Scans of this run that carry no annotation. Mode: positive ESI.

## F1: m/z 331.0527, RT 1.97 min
Big peaks (>20%): 269.0645 287.1324. Mid-size peaks (5-20%): 225.0501. Small peaks (<5%): 198.0419 206.9598 241.1815 243.1485 251.1228 255.0255 271.0886 273.0734 285.1813 313.2454.

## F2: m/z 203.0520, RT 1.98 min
Big peaks (>20%): 88.1084 115.0996 116.1023 133.0840 158.1748 172.0807. Mid-size peaks (5-20%): 70.0158 143.1356 160.1334 185.1120. Small peaks (<5%): 113.0937 118.0541 126.1034 146.0602 159.1359 168.0888 175.2280 183.9965 186.1653 188.0471.

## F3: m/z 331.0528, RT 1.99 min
Big peaks (>20%): 269.0837 287.1034. Mid-size peaks (5-20%): 198.0457 225.1768 273.1866. Small peaks (<5%): 200.1272 207.0836 243.0604 251.2852 271.1204 285.1974 313.1983.

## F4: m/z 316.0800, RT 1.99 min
Big peaks (>20%): 154.1560 211.1494 239.1713 253.2066 256.2596 271.1560. Mid-size peaks (5-20%): 156.1959 168.1879 181.2095 183.1281 195.1423 207.1122 213.1685 225.1676 255.3160 258.1442. Small peaks (<5%): 166.2161 193.0868 197.0880 199.1257 212.1253 240.1561 254.1157 297.1615.

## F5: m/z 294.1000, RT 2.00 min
Big peaks (>20%): 160.1259 161.0676. Mid-size peaks (5-20%): 132.0821 133.1033 247.1389 248.1825.

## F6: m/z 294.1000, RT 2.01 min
Big peaks (>20%): 160.0794 161.0453. Mid-size peaks (5-20%): 132.0578 133.0560 248.1211. Small peaks (<5%): 247.1689.

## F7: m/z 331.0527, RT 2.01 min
Big peaks (>20%): 269.0922 287.1421. Mid-size peaks (5-20%): 225.0644 273.1732. Small peaks (<5%): 198.1581 207.1199 227.1789 241.1846 243.1438 251.0822 269.7678 272.1668 285.1483 313.0779.

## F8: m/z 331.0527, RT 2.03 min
Big peaks (>20%): 269.0848 287.0916. Mid-size peaks (5-20%): 225.0641. Small peaks (<5%): 197.9929 227.0530 242.7233 271.0067 273.2354 285.1321 313.2435.

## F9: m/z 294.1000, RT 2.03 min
Big peaks (>20%): 160.0675 161.0375. Mid-size peaks (5-20%): 132.0901 133.0536 247.1277 248.1315.

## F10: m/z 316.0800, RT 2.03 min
Big peaks (>20%): 154.1532 195.1462 211.1829 239.1801 253.2326 256.3144 258.1813 271.1960. Mid-size peaks (5-20%): 156.1427 168.1857 183.1437 199.1642 207.1474 212.1616 213.1856 225.1754 240.1574 255.2342. Small peaks (<5%): 139.1496 165.1895 166.2013 167.1852 196.2208 197.1172 226.2603 254.2408 272.2709 297.2595.

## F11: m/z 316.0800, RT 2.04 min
Big peaks (>20%): 182.1448 239.1842. Mid-size peaks (5-20%): 136.1669 154.1588 156.1522 183.1024 195.1549 211.1722 225.2004 253.2203 256.2416 258.1866 271.2176. Small peaks (<5%): 163.2005 168.1669 181.2347 199.1593 207.1901 212.1462 213.1958 240.1454 254.2025 255.2526 272.1819.

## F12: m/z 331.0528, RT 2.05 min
Big peaks (>20%): 287.1224. Mid-size peaks (5-20%): 225.0553 269.1138. Small peaks (<5%): 198.0851 207.0602 240.3011 243.1122 271.1895 273.2662 285.2487 288.0854 295.1161 313.1456.

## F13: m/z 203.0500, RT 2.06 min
Big peaks (>20%): 143.0588 158.0998 172.1014 185.0460. Mid-size peaks (5-20%): 113.1357 115.1481 116.0935 125.1530 126.1268 130.0932 131.0767 133.1278 159.1042 160.1371 175.1641 188.1497. Small peaks (<5%): 70.0963 119.1490 132.0854 134.0718 143.9013 157.1562 165.0540 167.1122 171.0966 172.9872 176.1069.

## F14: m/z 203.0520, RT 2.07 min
Big peaks (>20%): 88.1090 116.1277 143.1042 158.0252 159.1240 160.0276 172.2061 175.2026 185.1181. Mid-size peaks (5-20%): 108.9788 113.0256 126.0889 129.0311 132.1522 133.1006 184.1474 188.1883. Small peaks (<5%): 86.0667 130.0244 139.1826 143.9428 161.0933 167.0560 170.9565.

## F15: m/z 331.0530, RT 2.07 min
Big peaks (>20%): 269.1231 287.1292. Mid-size peaks (5-20%): 225.0945. Small peaks (<5%): 251.1882 271.1836 273.1554 285.1095 293.0710 313.3046.

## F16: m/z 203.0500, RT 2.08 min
Big peaks (>20%): 113.0303 143.0762 158.0970 159.1018 160.1188 175.1377 185.1349. Mid-size peaks (5-20%): 114.1398 146.0609 157.1106 171.1586 186.2074. Small peaks (<5%): 112.1462 117.1008 130.0723 132.1421 140.1230 172.9099.

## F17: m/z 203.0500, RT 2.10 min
Big peaks (>20%): 113.1477 116.0135 133.0885 143.0404 158.1172 159.0477 171.1839 172.0798 175.1037 185.0307. Mid-size peaks (5-20%): 69.9098 118.1015 127.1277 130.0496 143.9208 160.1125 183.0846 186.1726 188.0014. Small peaks (<5%): 85.1135 112.1536 131.1698 150.1600 166.9772 173.1635.

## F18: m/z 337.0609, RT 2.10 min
Big peaks (>20%): 175.0613 203.1132 204.0109 217.0869 233.1172 247.1024 279.1110. Mid-size peaks (5-20%): 132.0526 138.1729 221.0934 275.1366 291.0782 293.1485. Small peaks (<5%): 146.0638 160.0417 178.0588 189.0606 190.0387 205.0487 213.0840 218.1961 229.1089 235.1121 248.1043 249.1392 261.1026 277.1100 278.1037 280.0997 319.1476.

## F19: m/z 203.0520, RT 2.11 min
Big peaks (>20%): 116.1287 133.0926 143.0890 158.1352 172.2187 175.1524 185.0982. Mid-size peaks (5-20%): 113.1165 115.0746 129.1458 147.0551 157.1656 159.1094 160.1483 188.0320. Small peaks (<5%): 83.0964 86.1145 91.1107 105.1359 130.9837 149.9457 161.1905 186.0474.

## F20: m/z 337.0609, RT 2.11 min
Big peaks (>20%): 175.0928 203.0898 204.0336 217.0879 233.1067 247.1024 279.1466. Mid-size peaks (5-20%): 132.0466 138.1037 221.0884 275.1325 291.1263 293.1508. Small peaks (<5%): 146.0414 160.1048 178.0367 189.1801 190.1171 205.0608 213.0938 218.1893 229.0775 231.1985 235.1610 248.2327 249.0973 261.1254 277.1443 278.2212 280.2550 319.1831.

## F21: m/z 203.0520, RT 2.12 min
Big peaks (>20%): 116.1461 143.1654 157.0817 160.1708 175.0605 185.1892. Mid-size peaks (5-20%): 115.1519 126.1038 147.0241 158.1037 159.1090 172.1543 186.0140. Small peaks (<5%): 63.0089 80.8734 105.0769 109.0759 118.0211 132.1526 139.0835 144.1467 146.0035 150.1594 161.2102 166.8913 171.1003 177.1482.

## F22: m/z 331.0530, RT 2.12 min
Big peaks (>20%): 269.1009 287.0945. Mid-size peaks (5-20%): 225.0487. Small peaks (<5%): 207.0062 251.1611 271.0442 273.2007 313.2799.

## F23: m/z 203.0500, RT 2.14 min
Big peaks (>20%): 116.0989 130.1107 143.1753 158.1917 159.1324 160.1156 172.0753 185.1922 186.1788. Mid-size peaks (5-20%): 113.1148 115.1496 145.1815 145.9716 156.1904 157.1449 161.1539 171.0780 175.1765 188.2303. Small peaks (<5%): 105.1141 119.0467 128.0682 132.1667 147.1114.

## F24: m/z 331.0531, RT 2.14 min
Big peaks (>20%): 269.0908 287.1395. Mid-size peaks (5-20%): 225.1060. Small peaks (<5%): 207.0304 243.1432 251.1176 269.8538 271.1874 273.2017 294.9326 313.2879.

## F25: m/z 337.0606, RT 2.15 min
Big peaks (>20%): 175.1133 203.1375 204.0560 217.1041 233.1191 247.1459 279.1670. Mid-size peaks (5-20%): 132.0790 138.1356 221.1089 275.1528 291.1141 293.1779. Small peaks (<5%): 146.0785 160.0865 178.0944 189.1066 190.0491 204.9821 213.1888 218.1011 229.1326 231.1232 235.1589 248.1427 249.1821 261.1463 277.1148 278.1890 280.0473 319.1682.

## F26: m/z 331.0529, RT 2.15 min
Big peaks (>20%): 269.0750 287.1100. Mid-size peaks (5-20%): 225.0308. Small peaks (<5%): 206.9939 227.0440 243.0790 251.1191 271.0732 273.0979 295.2769 313.2426.

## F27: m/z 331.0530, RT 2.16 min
Big peaks (>20%): 269.1340 287.1318. Mid-size peaks (5-20%): 225.1618. Small peaks (<5%): 243.1905 251.1458 271.1854 285.1225.

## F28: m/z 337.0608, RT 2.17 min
Big peaks (>20%): 175.1113 203.1755 204.0854 217.1351 233.1287 247.1685 279.1865. Mid-size peaks (5-20%): 132.0937 138.1420 221.1364 275.2037 291.1784 293.2206. Small peaks (<5%): 146.0887 160.0976 178.0756 187.1444 189.1804 190.0893 191.1558 205.0813 213.1916 218.0869 229.2366 231.1314 235.2427 248.1616 249.1781 261.2155 277.1451 278.1913 280.1222 319.1402.

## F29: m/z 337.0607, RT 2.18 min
Big peaks (>20%): 175.1120 203.1403 204.0740 217.1209 233.1205 247.1436 279.1703. Mid-size peaks (5-20%): 132.0674 138.0974 221.1053 275.1780 291.1727 293.1812. Small peaks (<5%): 146.0717 160.0983 174.0794 178.1152 189.1284 190.1137 205.0483 213.1510 218.1124 229.1109 231.2230 235.1201 248.1805 249.1702 261.2159 277.1549 278.2233 280.1873 319.2038.

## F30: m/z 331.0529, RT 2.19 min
Big peaks (>20%): 269.1019 287.1470. Mid-size peaks (5-20%): 225.1172. Small peaks (<5%): 207.0870 251.1643 271.2079 273.1704 285.2042 313.3262.

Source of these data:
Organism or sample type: Homo sapiens
Instrument: LTQ Orbitrap Velos (Thermo Scientific)
Sample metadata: material: maternal plasma
Dataset: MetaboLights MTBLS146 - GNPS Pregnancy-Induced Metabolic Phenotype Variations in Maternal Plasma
